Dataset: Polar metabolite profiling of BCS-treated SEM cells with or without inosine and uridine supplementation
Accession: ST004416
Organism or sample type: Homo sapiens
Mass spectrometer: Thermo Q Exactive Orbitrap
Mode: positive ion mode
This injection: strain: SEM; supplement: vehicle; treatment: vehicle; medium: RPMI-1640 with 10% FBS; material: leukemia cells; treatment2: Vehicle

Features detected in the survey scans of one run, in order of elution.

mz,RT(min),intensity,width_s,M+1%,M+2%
186.185,0.10,8.6e4,13,-,-
363.171,0.12,8.3e4,5,-,-
115.054,0.14,8.8e4,13,-,-
469.328,0.18,8.1e4,23,-,-
336.105,0.20,1.4e5,24,-,-
338.368,0.20,9.6e4,16,-,-
326.279,0.20,8.9e4,16,-,-
338.506,0.20,8.3e4,10,-,-
172.116,0.20,6.3e4,47,-,-
312.182,0.22,1.1e5,24,-,-
384.402,0.22,9.8e4,11,-,-
248.222,0.22,6.4e4,8,-,-
283.078,0.24,6.9e5,31,18,-
403.118,0.24,2.8e5,14,29,-
421.129,0.24,1.2e5,23,-,-
319.078,0.24,1.2e5,23,-,-
299.073,0.24,1.1e5,54,-,-
553.187,0.24,1.0e5,28,-,-
252.101,0.24,7.9e4,22,-,-
153.139,0.24,7.2e4,14,-,-
516.426,0.24,6.2e4,12,-,-
222.112,0.24,5.6e4,8,-,-
139.123,0.26,1.7e5,25,-,-
195.186,0.26,1.2e5,23,-,-
751.408,0.26,1.1e5,59,-,-
265.003,0.28,6.9e4,7,-,-
111.055,0.28,6.8e4,89,-,-
386.326,0.28,5.0e4,12,-,-
125.096,0.30,5.7e4,14,-,-
272.098,0.32,1.1e5,30,-,-
112.076,0.32,7.2e4,19,-,-
148.060,0.32,6.3e4,48,-,-
375.937,0.32,4.5e4,8,-,-
167.154,0.34,1.4e5,22,-,-
140.082,0.34,1.3e5,11,-,-
101.071,0.34,1.1e5,6,-,-
223.217,0.34,8.8e4,20,-,-
73.076,0.34,7.4e4,12,-,-
287.090,0.34,6.1e4,11,-,-
136.039,0.36,7.0e4,99,-,-
449.337,0.36,5.0e4,27,-,-
434.311,0.38,6.7e4,35,-,-
316.188,0.38,6.6e4,14,-,-
304.899,0.38,5.3e4,25,-,-
127.112,0.38,4.8e4,7,-,-
269.084,0.40,9.6e4,23,-,-
103.955,0.40,6.2e4,14,-,-
283.190,0.40,5.8e4,10,-,-
164.067,0.40,5.6e4,82,-,-
156.081,0.42,1.7e5,24,-,-
184.112,0.42,8.5e4,22,-,-
753.406,0.42,5.1e4,14,-,-
147.055,0.44,9.7e4,37,-,-
271.095,0.46,6.4e5,29,-,-
255.100,0.46,1.0e5,29,-,-
115.075,0.46,6.1e4,18,-,-
370.279,0.46,4.4e4,8,-,-
267.083,0.48,3.7e5,46,-,-
145.076,0.48,2.0e5,27,-,-
322.910,0.48,7.4e4,43,-,-
150.112,0.48,4.9e4,22,-,-
244.932,0.48,4.7e4,22,-,-
228.184,0.48,4.2e4,8,-,-
246.242,0.50,3.7e5,22,-,-
269.114,0.50,7.6e4,6,-,-
537.536,0.50,5.9e4,25,-,-
258.170,0.50,5.6e4,31,-,-
123.117,0.50,5.1e4,16,-,-
409.311,0.50,4.9e4,8,-,-
576.535,0.50,4.7e4,10,-,-
448.363,0.50,4.5e4,23,-,-
188.176,0.50,4.4e4,8,-,-
549.507,0.52,3.6e5,104,-,-
218.211,0.52,2.3e5,25,-,-
274.274,0.54,8.1e5,28,17,-
269.087,0.54,9.0e4,24,-,-
173.137,0.54,6.7e4,11,-,-
651.471,0.54,5.4e4,42,-,-
752.404,0.56,9.5e4,99,-,-
367.132,0.56,7.1e4,30,-,-
247.246,0.56,5.4e4,17,-,-
520.333,0.56,5.1e4,27,-,-
277.179,0.58,5.7e4,30,-,-
343.154,0.58,5.7e4,16,-,-
548.504,0.60,8.8e5,105,-,-
681.418,0.60,9.3e4,88,-,-
120.044,0.60,5.9e4,42,-,-
358.367,0.62,4.7e5,71,28,-
330.336,0.62,2.4e5,46,28,-
154.050,0.62,4.9e4,25,-,-
133.079,0.64,6.6e4,92,-,-
93.021,0.64,5.3e4,30,-,-
144.138,0.64,4.4e4,10,-,-
71.085,0.64,4.3e4,15,-,-
258.206,0.66,7.3e4,91,-,-
448.349,0.68,5.4e4,12,-,-
621.493,0.68,4.8e4,11,-,-
152.071,0.68,4.6e4,12,-,-
298.127,0.68,4.4e4,7,-,-
179.107,0.72,6.3e4,12,-,-
